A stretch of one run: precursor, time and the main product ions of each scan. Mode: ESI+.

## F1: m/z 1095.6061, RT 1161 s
{"peaks": [[107.9671, 49], [187.2362, 8], [277.9218, 33], [346.9823, 11], [362.8997, 34], [467.2022, 183], [468.2097, 36], [623.5037, 8], [817.3785, 141], [818.3821, 29], [843.3953, 46], [933.5593, 28], [934.5433, 10], [1011.6068, 32], [1095.6016, 999]]}

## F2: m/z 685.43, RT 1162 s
{"peaks": [[59.0498, 96], [89.0601, 44], [90.9769, 43], [91.0577, 159], [107.9668, 999], [123.9408, 43], [158.9637, 148], [167.0552, 92], [173.0778, 55], [175.9536, 143], [192.9437, 339], [223.0628, 53], [226.9509, 282], [243.9402, 460], [260.9309, 437], [277.9204, 428], [285.0068, 49], [345.9078, 141], [355.0677, 234], [359.0273, 245], [360.0256, 45], [362.8979, 122], [467.2033, 97], [515.3169, 200], [516.3213, 46], [599.4487, 486], [600.4475, 186]]}

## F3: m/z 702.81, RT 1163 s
{"peaks": [[73.0469, 42], [91.0576, 258], [107.9667, 225], [114.0732, 73], [167.0548, 154], [192.9436, 82], [223.0627, 362], [224.0629, 66], [225.0416, 54], [226.9505, 87], [243.9407, 48], [277.9205, 127], [285.0082, 162], [286.0085, 42], [297.0812, 76], [299.0602, 362], [300.0607, 102], [301.0576, 45], [303.0183, 66], [355.0682, 999], [356.0688, 349], [357.0667, 169], [359.0266, 581], [360.0272, 184], [361.0246, 94], [362.8953, 48], [371.0998, 134], [372.0994, 50], [373.0776, 142], [374.0797, 46], [429.0867, 165], [430.0878, 72], [431.0849, 44]]}

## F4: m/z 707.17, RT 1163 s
{"peaks": [[73.0287, 29], [91.0576, 9], [107.9668, 6], [167.0549, 5], [223.0623, 6], [237.1113, 15], [293.1730, 9], [355.0714, 6], [356.0708, 9], [357.0672, 22], [358.0681, 18], [360.0273, 6], [361.0257, 17], [362.0260, 9], [467.2047, 24], [468.2065, 7], [705.3945, 7], [705.5109, 9], [707.1655, 999]]}

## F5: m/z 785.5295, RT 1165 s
{"peaks": [[107.9668, 149], [124.0868, 50], [192.9438, 66], [195.0022, 999], [277.9204, 120], [467.2022, 67], [591.5320, 69]]}

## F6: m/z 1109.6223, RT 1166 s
{"peaks": [[107.9670, 12], [277.9207, 11], [362.8998, 9], [467.2030, 45], [771.5027, 17], [772.5034, 10], [831.3941, 149], [832.3976, 54], [857.4106, 53], [858.4150, 24], [1109.6180, 999]]}

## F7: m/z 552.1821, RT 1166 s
{"peaks": [[107.9667, 51], [355.0781, 115], [467.2029, 999], [468.2059, 302], [550.6261, 347]]}

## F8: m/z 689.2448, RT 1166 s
{"peaks": [[89.0600, 81], [107.9670, 86], [133.0852, 68], [467.2029, 317], [468.2068, 97], [516.1978, 90], [517.2025, 49], [539.1897, 71], [543.1855, 557], [544.1882, 249], [545.1865, 45], [549.4849, 47], [571.2180, 252], [572.2219, 128], [573.2273, 50], [602.2382, 68], [603.2336, 45], [615.2057, 139], [616.2060, 78], [629.2225, 85], [630.2292, 999], [631.2325, 608], [632.2327, 114], [657.2158, 214], [658.2203, 113], [661.2510, 65], [662.2526, 49], [689.2427, 376]]}

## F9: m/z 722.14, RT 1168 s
{"peaks": [[59.0610, 77], [107.9665, 44], [355.0782, 97], [397.2725, 164], [398.2768, 53], [467.2032, 999], [468.2064, 258], [469.2054, 42], [587.2076, 42], [662.2201, 50], [663.2271, 49], [693.2333, 61], [694.2388, 43]]}

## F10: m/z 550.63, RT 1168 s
{"peaks": [[107.9668, 111], [158.9635, 48], [226.9507, 43], [243.9406, 91], [355.0780, 104], [467.2029, 999], [468.2056, 50], [550.6260, 448]]}

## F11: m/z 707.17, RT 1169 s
{"peaks": [[69.0134, 6], [73.0290, 24], [73.0474, 5], [107.9675, 5], [127.0180, 5], [261.1270, 7], [287.0065, 6], [350.8704, 5], [356.0687, 9], [357.0674, 23], [358.0669, 21], [359.0643, 6], [361.0255, 11], [362.0244, 5], [467.2054, 8], [572.2189, 8], [615.2433, 120], [616.2441, 71], [617.2489, 6], [630.2294, 7], [705.5059, 9], [707.1656, 999]]}

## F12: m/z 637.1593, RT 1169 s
{"peaks": [[355.0780, 120], [467.2029, 999], [468.2059, 261]]}

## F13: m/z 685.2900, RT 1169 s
{"peaks": [[90.9769, 103], [91.0575, 116], [107.9668, 643], [158.9635, 102], [173.0777, 81], [175.9530, 100], [192.9438, 277], [223.0621, 148], [226.9508, 279], [243.9407, 446], [260.9308, 361], [267.1472, 277], [268.1541, 102], [277.9207, 306], [299.0604, 85], [345.9069, 103], [355.0689, 264], [356.0680, 97], [359.0276, 335], [362.8991, 83], [467.2034, 97], [515.3183, 115], [565.2416, 104], [566.2531, 999], [567.2581, 486], [593.2354, 108], [599.4468, 375], [600.4474, 173], [621.2302, 100], [625.2635, 184], [626.2673, 194], [653.2589, 389], [654.2604, 181], [657.2870, 170], [658.2899, 90], [683.4324, 102]]}

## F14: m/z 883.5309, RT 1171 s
{"peaks": [[73.0287, 16], [95.0649, 8], [107.9666, 59], [133.0855, 8], [192.9433, 10], [209.1155, 11], [217.1037, 50], [226.9498, 10], [243.9411, 11], [277.9216, 18], [377.0156, 10], [377.0596, 10], [467.2011, 145], [468.2052, 16], [475.2798, 13], [605.2224, 21], [605.3351, 11], [661.4022, 9], [759.5634, 10], [881.6205, 67], [883.5272, 999]]}

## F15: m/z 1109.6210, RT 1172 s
{"peaks": [[467.2036, 51], [468.2060, 11], [523.1624, 11], [771.4944, 21], [831.3945, 161], [832.4008, 49], [857.4117, 54], [858.4125, 27], [1109.6189, 999]]}

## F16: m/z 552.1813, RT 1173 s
{"peaks": [[107.9668, 48], [355.0782, 119], [467.2030, 999], [468.2062, 277], [469.2036, 54], [550.6260, 300]]}

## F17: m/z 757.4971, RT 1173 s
{"peaks": [[195.0022, 999], [467.2029, 101], [563.5018, 109], [564.5057, 50]]}

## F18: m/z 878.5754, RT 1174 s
{"peaks": [[198.9734, 119], [216.0834, 139], [217.1038, 999], [219.1739, 70], [259.1688, 82], [415.1731, 766], [416.1769, 163], [467.2029, 144], [471.2359, 570], [472.2404, 160], [527.2985, 642], [528.3013, 193], [563.2253, 286], [564.2260, 68], [581.2360, 72], [583.3617, 94], [619.2891, 182], [620.2874, 63], [675.3506, 104], [731.4086, 61], [732.4160, 68], [793.4895, 205], [794.4949, 98], [876.6517, 72]]}

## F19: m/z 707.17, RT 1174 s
{"peaks": [[73.0289, 11], [91.0576, 5], [163.1803, 6], [223.0631, 6], [285.0077, 7], [293.3634, 5], [355.0646, 5], [356.0709, 10], [357.0657, 34], [358.0654, 9], [467.2041, 24], [705.5081, 28], [707.1656, 999]]}

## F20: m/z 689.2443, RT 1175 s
{"peaks": [[89.0601, 113], [107.9668, 152], [133.0854, 125], [355.0758, 69], [467.2030, 999], [468.2061, 287], [469.2031, 131], [543.1856, 245], [543.2950, 57], [544.1871, 90], [549.4821, 63], [571.2204, 114], [572.2191, 77], [630.2281, 443], [631.2318, 318], [657.2163, 130], [658.2178, 61], [687.4837, 100], [689.2444, 201]]}

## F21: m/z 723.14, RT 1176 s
{"peaks": [[59.0610, 74], [355.0776, 95], [397.2729, 169], [398.2731, 63], [467.2032, 999], [468.2059, 346], [469.2049, 135], [721.4726, 69]]}

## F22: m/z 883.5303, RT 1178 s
{"peaks": [[65.0026, 23], [69.0908, 26], [73.0289, 117], [92.0387, 50], [107.9666, 198], [217.1044, 165], [226.9501, 28], [243.9404, 58], [277.8929, 28], [277.9207, 48], [307.8716, 26], [377.0577, 39], [385.3037, 31], [467.2036, 487], [468.2049, 63], [605.2217, 42], [606.2330, 33], [636.3370, 31], [881.6122, 58], [883.5229, 999]]}

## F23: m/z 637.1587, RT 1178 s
{"peaks": [[355.0782, 101], [467.2031, 999], [468.2061, 281], [545.2532, 41]]}

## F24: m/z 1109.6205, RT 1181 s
{"peaks": [[107.9669, 6], [226.9510, 7], [467.2028, 65], [751.4393, 13], [771.4985, 6], [831.3939, 147], [832.3989, 49], [857.4088, 48], [858.4193, 22], [939.5898, 48], [940.5931, 25], [1025.6372, 6], [1109.6182, 999]]}

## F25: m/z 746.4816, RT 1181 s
{"peaks": [[60.0562, 74], [89.0600, 81], [133.0855, 46], [149.0592, 98], [173.0801, 267], [219.1735, 70], [267.1216, 439], [268.1239, 63], [304.1355, 80], [321.1320, 579], [322.1347, 82], [323.1837, 302], [324.1873, 69], [339.1422, 452], [340.1436, 83], [377.1941, 528], [378.1968, 120], [395.2047, 597], [396.2083, 137], [415.1735, 321], [416.1754, 81], [433.1835, 46], [451.2674, 92], [467.2018, 81], [471.2363, 287], [472.2409, 75], [487.1940, 999], [488.1984, 257], [505.2050, 124], [527.2978, 379], [528.3028, 112], [543.2570, 597], [544.2602, 176], [599.3185, 556], [600.3208, 216], [655.3827, 64]]}

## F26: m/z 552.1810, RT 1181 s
{"peaks": [[107.9668, 49], [355.0779, 133], [467.2029, 999], [468.2060, 300], [469.2038, 47], [550.6261, 295]]}

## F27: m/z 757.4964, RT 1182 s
{"peaks": [[195.0021, 999], [467.2026, 138], [468.2070, 41], [563.4998, 106]]}

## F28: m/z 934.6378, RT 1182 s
{"peaks": [[219.1739, 89], [259.1675, 60], [415.1732, 999], [416.1765, 219], [467.2037, 197], [468.2056, 47], [471.2357, 785], [472.2395, 216], [527.2986, 855], [528.3019, 280], [563.2261, 396], [564.2300, 127], [581.2354, 281], [582.2388, 95], [583.3608, 135], [584.3621, 50], [619.2877, 245], [620.2948, 83], [637.2935, 72], [639.4192, 115], [640.4222, 51], [675.3495, 231], [676.3569, 70], [731.4114, 206], [732.4173, 100], [787.4712, 40]]}

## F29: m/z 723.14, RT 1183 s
{"peaks": [[59.0610, 100], [107.9671, 43], [355.0786, 105], [397.2730, 190], [398.2785, 66], [403.1113, 54], [467.2029, 999], [468.2065, 332], [469.2030, 131], [721.4733, 63]]}

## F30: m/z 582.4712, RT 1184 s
{"peaks": [[107.9668, 136], [123.1166, 237], [125.0957, 50], [158.9633, 66], [226.9505, 175], [243.9405, 110], [311.2926, 71], [327.1948, 67], [328.3198, 43], [368.3505, 999], [369.3539, 273], [582.4698, 236]]}

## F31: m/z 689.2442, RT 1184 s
{"peaks": [[89.0600, 52], [96.0443, 40], [107.9668, 89], [133.0853, 56], [195.0023, 45], [217.1046, 48], [353.2790, 44], [355.0760, 56], [357.0662, 41], [467.2029, 801], [468.2060, 212], [469.2042, 73], [516.1974, 91], [539.1913, 52], [543.1857, 471], [544.1885, 210], [549.4884, 47], [571.2171, 207], [572.2214, 129], [573.2275, 58], [602.2366, 55], [615.2072, 125], [616.2101, 68], [629.2215, 50], [630.2291, 999], [631.2324, 556], [632.2330, 84], [657.2174, 336], [658.2195, 222], [661.2495, 51], [687.4871, 52], [689.2432, 516]]}

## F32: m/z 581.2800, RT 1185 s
{"peaks": [[123.1167, 195], [125.0959, 76], [311.2935, 70], [327.1951, 56], [368.3507, 999], [394.3673, 43], [581.2759, 394]]}

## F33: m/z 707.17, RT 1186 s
{"peaks": [[73.0476, 7], [79.8712, 6], [91.0576, 7], [129.9899, 6], [167.2191, 6], [208.0853, 6], [223.0618, 7], [241.9405, 5], [259.0188, 6], [355.0685, 10], [356.0701, 13], [357.0683, 29], [358.0670, 9], [360.0280, 8], [361.0264, 12], [376.8271, 6], [459.2708, 7], [514.1192, 6], [551.3463, 7], [615.2401, 24], [616.2444, 8], [622.1048, 6], [707.1656, 999]]}

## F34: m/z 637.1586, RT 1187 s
{"peaks": [[226.9503, 46], [355.0786, 108], [467.2032, 999], [468.2064, 280]]}

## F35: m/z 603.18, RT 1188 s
{"peaks": [[89.0599, 47], [95.0857, 46], [107.9667, 75], [109.1009, 40], [226.9503, 56], [355.0779, 107], [407.8429, 47], [467.2031, 999], [468.2062, 256], [601.4612, 126]]}

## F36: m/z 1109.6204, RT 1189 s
{"peaks": [[92.0389, 12], [226.9521, 16], [467.2027, 86], [468.2095, 15], [771.4962, 20], [831.3944, 148], [832.3925, 48], [857.4099, 39], [858.4161, 23], [939.5923, 179], [940.5943, 140], [941.6054, 28], [1109.6185, 999]]}

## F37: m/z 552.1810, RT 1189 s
{"peaks": [[107.9667, 56], [355.0776, 138], [467.2030, 999], [468.2061, 310], [469.2023, 58], [550.6259, 319]]}

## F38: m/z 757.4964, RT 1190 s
{"peaks": [[195.0022, 999], [467.2032, 151], [468.2052, 43], [563.5018, 106], [564.5051, 46]]}

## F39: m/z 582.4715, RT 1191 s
{"peaks": [[107.9668, 146], [123.1165, 238], [125.0959, 59], [158.9634, 62], [175.9537, 47], [226.9504, 196], [243.9406, 130], [283.2618, 94], [311.2933, 90], [327.1949, 85], [368.3504, 999], [369.3537, 281], [582.4697, 226]]}

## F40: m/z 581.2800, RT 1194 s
{"peaks": [[89.0600, 48], [107.9668, 102], [123.1166, 215], [125.0958, 136], [283.2618, 98], [311.2925, 82], [327.1952, 136], [368.3505, 999], [581.2757, 883]]}

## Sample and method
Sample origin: Nostoc punctiforme
Instrument: Q Exactive
Preparation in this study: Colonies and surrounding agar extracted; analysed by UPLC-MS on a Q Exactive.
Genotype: wild type
Strain: ATCC 29133 (PCC 73102)
Extract: colony and surrounding agar
Data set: Nostoc punctiforme ATCC 29133
Repository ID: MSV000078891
